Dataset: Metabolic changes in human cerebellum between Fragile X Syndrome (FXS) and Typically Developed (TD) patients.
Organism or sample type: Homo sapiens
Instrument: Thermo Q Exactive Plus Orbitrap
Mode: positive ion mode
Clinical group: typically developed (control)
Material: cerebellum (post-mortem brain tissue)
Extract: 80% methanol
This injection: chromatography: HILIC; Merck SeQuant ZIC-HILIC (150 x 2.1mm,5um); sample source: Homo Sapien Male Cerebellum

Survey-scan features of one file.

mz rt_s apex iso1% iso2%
126.128 5 1.4e5 - -
182.085 8 3.1e4 - -
98.097 9 3.3e5 - -
449.264 9 2.1e4 - -
134.081 13 2.2e4 - -
242.175 15 2.3e4 - -
686.200 16 2.4e4 - -
212.105 18 4.6e4 - -
382.041 18 3.8e4 - -
172.112 18 2.4e4 - -
134.081 19 4.2e4 - -
176.092 19 2.7e4 - -
153.102 22 2.3e4 - -
128.071 24 2.5e4 - -
184.170 24 2.2e4 - -
388.254 25 2.3e4 - -
162.907 25 2.2e4 - -
107.049 25 2.1e4 - -
156.102 27 3.4e4 - -
168.102 28 2.8e4 - -
74.103 28 2.2e4 - -
124.076 31 2.8e4 - -
159.157 31 2.3e4 - -
372.347 31 2.3e4 - -
138.091 31 2.3e4 - -
686.200 31 2.2e4 - -
155.047 31 2.1e4 - -
167.107 33 2.3e4 - -
116.962 33 2.1e4 - -
212.106 34 4.5e4 - -
134.081 34 3.1e4 - -
193.095 34 2.8e4 - -
130.164 35 4.6e4 - -
113.112 35 3.9e4 - -
84.064 35 2.6e4 - -
87.056 35 2.4e4 - -
200.165 35 2.3e4 - -
150.113 37 3.0e4 - -
294.227 37 2.9e4 - -
392.287 37 2.1e4 - -
126.103 38 3.6e4 - -
215.158 38 3.1e4 - -
364.342 38 2.5e4 - -
241.180 38 2.4e4 - -
97.040 38 2.1e4 - -
174.149 38 2.1e4 - -
297.242 40 2.2e4 - -
124.087 41 6.1e4 - -
134.081 41 3.0e4 - -
206.083 41 2.9e4 - -
611.185 41 2.1e4 - -
233.915 43 8.0e4 - -
235.913 43 6.7e4 - -
130.154 43 5.6e4 - -
130.164 43 4.9e4 - -
760.219 43 2.8e4 - -
168.123 43 2.6e4 - -
200.128 43 2.6e4 - -
104.071 44 3.4e5 - -
130.155 44 5.6e4 - -
370.233 44 2.7e4 - -
157.994 44 2.4e4 - -
667.642 44 2.3e4 - -
565.566 44 2.1e4 - -
169.097 44 2.1e4 - -
162.907 46 2.1e4 - -
124.087 47 5.2e4 - -
182.085 47 3.4e4 - -
234.185 47 2.8e4 - -
154.123 47 2.2e4 - -
240.243 47 2.2e4 - -
377.229 49 2.9e4 - -
153.091 49 2.1e4 - -
159.169 49 2.1e4 - -
130.154 50 5.3e4 - -
131.156 50 3.0e4 - -
850.783 50 2.8e4 - -
112.018 50 2.6e4 - -
170.154 50 2.2e4 - -
98.985 52 3.3e4 - -
134.063 52 2.6e4 - -
388.254 52 2.3e4 - -
105.074 52 2.1e4 - -
182.009 53 2.2e4 - -
137.025 54 2.3e4 - -
124.087 57 5.6e4 - -
212.087 59 6.5e4 - -
796.540 59 2.6e4 - -
328.295 59 2.4e4 - -
227.175 59 2.1e4 - -
88.073 60 4.5e4 - -
171.142 60 2.1e4 - -
113.103 62 4.8e4 - -
180.159 62 3.1e4 - -
392.287 62 2.4e4 - -
214.180 62 2.2e4 - -
150.007 62 2.2e4 - -
122.077 63 2.7e4 - -
152.071 63 2.3e4 - -
225.123 63 2.1e4 - -
119.086 65 1.4e5 - -
189.122 65 2.6e4 - -
155.107 66 2.3e4 - -
138.066 66 2.3e4 - -
822.753 66 2.2e4 - -
223.119 66 2.2e4 - -
510.436 66 2.1e4 - -
297.242 68 2.5e4 - -
156.077 68 2.5e4 - -
153.102 68 2.3e4 - -
96.064 69 2.7e4 - -
121.040 69 2.4e4 - -
137.046 69 2.4e4 - -
242.284 69 2.1e4 - -
134.081 71 4.0e4 - -
162.907 71 2.3e4 - -
87.056 71 2.3e4 - -
667.641 71 2.3e4 - -
233.915 72 1.0e5 - -
145.986 72 8.2e4 - -
74.099 72 6.3e4 - -
171.146 72 3.8e4 - -
144.102 72 2.6e4 - -
165.102 72 2.2e4 - -
124.087 73 5.6e4 - -
353.120 73 2.1e4 - -
151.087 75 2.7e4 - -
256.263 75 2.7e4 - -
143.118 75 2.6e4 - -
113.104 76 4.1e4 - -
134.081 76 3.5e4 - -
181.122 76 2.4e4 - -
350.326 76 2.3e4 - -
227.164 76 2.2e4 - -
199.011 76 2.1e4 - -
286.212 78 3.0e4 - -
138.091 78 2.1e4 - -
95.061 79 3.4e5 - -
223.119 79 2.2e4 - -
112.018 81 2.9e4 - -
622.442 81 2.8e4 - -
240.142 81 2.5e4 - -
152.107 81 2.3e4 - -
107.061 81 2.1e4 - -
137.025 82 2.1e4 - -
258.170 84 2.4e4 - -
600.467 84 2.4e4 - -
174.112 84 2.1e4 - -
308.279 85 2.9e4 - -
97.040 85 2.3e4 - -
128.071 85 2.3e4 - -
126.066 87 2.6e4 - -
145.170 87 2.4e4 - -
372.347 87 2.3e4 - -
211.200 87 2.3e4 - -
88.074 88 3.9e4 - -
103.087 88 3.8e4 - -
140.082 88 3.2e4 - -
213.123 88 3.0e4 - -
272.258 88 2.8e4 - -
188.107 88 2.8e4 - -
120.066 88 2.7e4 - -
212.164 88 2.4e4 - -
98.985 88 2.2e4 - -
237.196 90 1.2e5 - -
212.105 90 4.8e4 - -
82.066 90 2.5e4 - -
290.269 90 2.4e4 - -
822.752 90 2.2e4 - -
195.088 90 2.1e4 - -
153.091 90 2.1e4 - -
150.091 91 2.6e4 - -
193.095 91 2.5e4 - -
149.060 91 2.2e4 - -
133.101 91 2.1e4 - -
186.196 93 2.3e4 - -
134.081 94 4.1e4 - -
244.155 94 2.9e4 - -
150.027 94 2.6e4 - -
137.046 94 2.5e4 - -
437.345 94 2.2e4 - -
112.100 94 2.2e4 - -
184.170 94 2.1e4 - -
171.146 95 5.0e4 - -
200.165 95 2.4e4 - -
377.229 97 2.5e4 - -
162.907 97 2.1e4 - -
118.123 100 2.6e5 11 -
122.086 100 3.0e4 - -
294.206 100 2.8e4 - -
212.105 101 4.4e4 - -
134.081 101 4.1e4 - -
160.984 101 3.0e4 - -
433.254 101 2.8e4 - -
285.334 101 2.4e4 - -
152.071 101 2.3e4 - -
163.123 101 2.3e4 - -
667.642 101 2.3e4 - -
164.107 101 2.3e4 - -
866.814 101 2.1e4 - -
